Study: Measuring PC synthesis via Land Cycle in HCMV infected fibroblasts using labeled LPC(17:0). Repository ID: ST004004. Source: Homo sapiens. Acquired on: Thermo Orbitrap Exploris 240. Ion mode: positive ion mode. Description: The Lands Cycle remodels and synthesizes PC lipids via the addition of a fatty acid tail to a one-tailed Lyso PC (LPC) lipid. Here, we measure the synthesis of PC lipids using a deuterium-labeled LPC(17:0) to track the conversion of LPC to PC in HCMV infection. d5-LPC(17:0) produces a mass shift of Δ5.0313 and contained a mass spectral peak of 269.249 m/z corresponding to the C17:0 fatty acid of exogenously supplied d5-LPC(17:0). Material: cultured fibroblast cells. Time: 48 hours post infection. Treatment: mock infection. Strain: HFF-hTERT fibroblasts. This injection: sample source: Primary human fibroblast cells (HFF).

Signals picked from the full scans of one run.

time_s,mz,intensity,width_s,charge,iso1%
498,824.6165,5.5e5,9,-,-
498,877.6390,1.5e5,10,-,-
498,521.3667,1.1e5,12,-,-
498,785.6526,9.6e4,6,-,-
498,442.2955,6.6e4,3,-,-
499,325.2737,1.4e5,9,-,-
499,476.4332,1.0e5,4,-,-
499,441.2976,7.7e4,14,-,-
499,568.5344,7.6e4,6,-,-
499,790.5722,6.7e5,6,-,-
499,608.5272,2.1e5,4,-,-
499,668.6186,2.0e5,6,1,47
499,687.6658,1.8e5,6,1,59
499,426.3192,1.2e5,9,2,69
499,537.1659,8.6e4,51,-,-
499,885.6347,7.9e4,6,-,-
499,601.4867,6.6e4,3,-,-
499,251.1642,6.2e4,7,-,-
499,221.1172,6.2e4,5,-,-
499,707.5420,5.9e4,6,-,-
500,903.6536,7.2e5,10,1,60
500,563.5032,6.4e5,6,1,42
500,582.5819,4.9e5,4,1,34
500,778.5733,4.5e5,8,1,54
500,830.6518,4.3e5,13,-,-
500,897.6346,2.9e5,9,1,64
500,594.1610,2.5e5,6,-,-
500,603.5718,2.2e5,6,1,26
500,879.6680,2.0e5,9,-,-
500,660.5559,1.5e5,6,-,-
500,894.6268,1.5e5,11,-,-
500,1164.8333,1.1e5,3,-,-
500,830.1683,1.0e5,5,-,-
500,299.0617,8.2e4,31,-,-
500,692.6418,8.1e4,3,-,-
500,619.4709,7.3e4,3,-,-
500,627.5903,7.1e4,4,-,-
500,852.6995,7.1e4,13,-,-
501,851.6376,2.5e5,8,-,-
501,836.1685,2.4e5,9,-,-
